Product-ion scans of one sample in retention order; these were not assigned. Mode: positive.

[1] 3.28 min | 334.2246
- short [up to 10%]: 125.0961 / 135.0780 / 213.0377
- medium [10 to 40%]: 216.1310 / 334.2250
- tall [over 40%]: 215.1273

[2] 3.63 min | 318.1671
- tall [over 40%]: 111.0428 / 120.0455 / 132.0801 / 159.0909 / 189.0427 / 315.6563

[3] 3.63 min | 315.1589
- medium [10 to 40%]: 132.0818 / 145.0177 / 152.0614 / 161.0650 / 183.0745 / 196.0849 / 207.0546 / 218.0945 / 227.0985 / 240.1133 / 251.0806 / 271.1313 / 293.1418 / 303.1105
- tall [over 40%]: 189.0415 / 233.0700 / 277.0958 / 315.1563

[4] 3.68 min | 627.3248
- short [up to 10%]: 570.3187
- medium [10 to 40%]: 569.3124
- tall [over 40%]: 627.3210

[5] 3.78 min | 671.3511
- short [up to 10%]: 613.3389
- tall [over 40%]: 671.3468

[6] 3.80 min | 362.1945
- short [up to 10%]: 133.0861 / 139.0513 / 144.0787 / 234.0724 / 251.0796 / 360.1879
- medium [10 to 40%]: 177.1125 / 233.0681 / 359.6838
- tall [over 40%]: 362.1930

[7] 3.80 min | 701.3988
- short [up to 10%]: 700.3639
- tall [over 40%]: 701.3945

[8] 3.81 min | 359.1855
- short [up to 10%]: 145.0176 / 161.0661 / 174.0727 / 177.1116 / 183.0777 / 240.1090 / 306.1520 / 321.1198 / 337.1692
- medium [10 to 40%]: 163.0284 / 189.0424 / 196.0846 / 216.1226 / 218.0973 / 251.0811 / 277.0965
- tall [over 40%]: 233.0683 / 359.1838

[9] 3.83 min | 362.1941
- medium [10 to 40%]: 361.2153
- tall [over 40%]: 362.1915 / 362.6915

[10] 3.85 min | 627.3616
- short [up to 10%]: 625.3165
- tall [over 40%]: 627.3551

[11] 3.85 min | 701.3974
- tall [over 40%]: 701.3932

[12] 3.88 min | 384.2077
- short [up to 10%]: 133.0876 / 152.0602 / 177.1139 / 189.0443 / 233.0655 / 234.0721 / 315.1773 / 381.6954 / 382.1969
- tall [over 40%]: 384.2046

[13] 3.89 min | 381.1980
- short [up to 10%]: 189.0399 / 252.0810
- medium [10 to 40%]: 133.0883 / 144.0741 / 145.0157 / 177.1111 / 207.0531 / 209.0484 / 218.0967 / 227.0566 / 233.0683 / 240.1099 / 245.0672 / 251.0816 / 321.1165 / 359.1848
- tall [over 40%]: 277.0970 / 381.1968

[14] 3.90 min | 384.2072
- short [up to 10%]: 209.0482 / 228.0636 / 263.0846 / 382.2086
- medium [10 to 40%]: 227.0585 / 245.0674
- tall [over 40%]: 384.2040

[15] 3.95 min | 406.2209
- short [up to 10%]: 144.0774 / 177.1125 / 189.0419 / 233.0663 / 403.7121 / 404.2042 / 404.7065
- tall [over 40%]: 406.2170

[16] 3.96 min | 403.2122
- medium [10 to 40%]: 133.0864 / 139.0534 / 145.0184 / 174.0721 / 189.0445 / 207.0542 / 221.1314 / 233.0689 / 251.0799 / 271.1325 / 277.0938 / 381.1905 / 381.7007
- tall [over 40%]: 403.2091

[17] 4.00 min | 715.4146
- tall [over 40%]: 715.4083

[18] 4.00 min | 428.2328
- short [up to 10%]: 133.0850 / 189.0394 / 425.7209 / 426.2262
- tall [over 40%]: 428.2306

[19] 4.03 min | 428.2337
- short [up to 10%]: 177.1105 / 277.0959 / 426.2259
- tall [over 40%]: 428.2307

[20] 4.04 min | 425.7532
- tall [over 40%]: 133.0838 / 144.0775 / 177.1105 / 202.1057 / 218.0978 / 240.1118 / 262.1225 / 277.0988 / 321.1294 / 403.6985

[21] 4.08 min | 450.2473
- short [up to 10%]: 133.0852 / 177.1102 / 183.0787 / 305.1530 / 347.1582 / 447.2357 / 447.7369 / 448.2346
- tall [over 40%]: 450.2433

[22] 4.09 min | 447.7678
- tall [over 40%]: 133.0848 / 177.1138 / 207.0538 / 240.1128 / 400.1952

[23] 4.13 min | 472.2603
- short [up to 10%]: 133.0844 / 177.1160 / 189.0513 / 218.1037 / 469.2510 / 469.7546 / 470.2491
- tall [over 40%]: 472.2571

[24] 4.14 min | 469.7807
- tall [over 40%]: 133.0853 / 177.1104 / 196.0856 / 233.0683 / 240.1106 / 284.1438 / 359.1902

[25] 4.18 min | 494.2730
- short [up to 10%]: 133.0849 / 144.0804 / 177.1136 / 251.0815 / 277.0958 / 491.2603 / 491.7562 / 492.2679
- tall [over 40%]: 494.2705

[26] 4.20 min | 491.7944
- tall [over 40%]: 133.0836 / 144.0748 / 177.1127 / 287.1457

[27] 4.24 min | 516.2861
- short [up to 10%]: 144.0725 / 240.1125 / 513.2759 / 513.7732 / 514.2834
- tall [over 40%]: 516.2816

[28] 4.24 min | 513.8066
- tall [over 40%]: 133.0845 / 144.0751 / 166.0888 / 189.0439

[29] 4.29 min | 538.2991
- short [up to 10%]: 144.0769 / 177.1106 / 535.2859 / 536.2974
- tall [over 40%]: 538.2963

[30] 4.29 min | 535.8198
- tall [over 40%]: 133.0850 / 177.1119 / 534.2678

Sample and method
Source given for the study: Homo sapiens
Instrument: maXis
Preparation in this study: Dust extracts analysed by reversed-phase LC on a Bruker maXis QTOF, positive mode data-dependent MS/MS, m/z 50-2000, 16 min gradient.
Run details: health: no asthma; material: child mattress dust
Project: Mattress Dust
Repository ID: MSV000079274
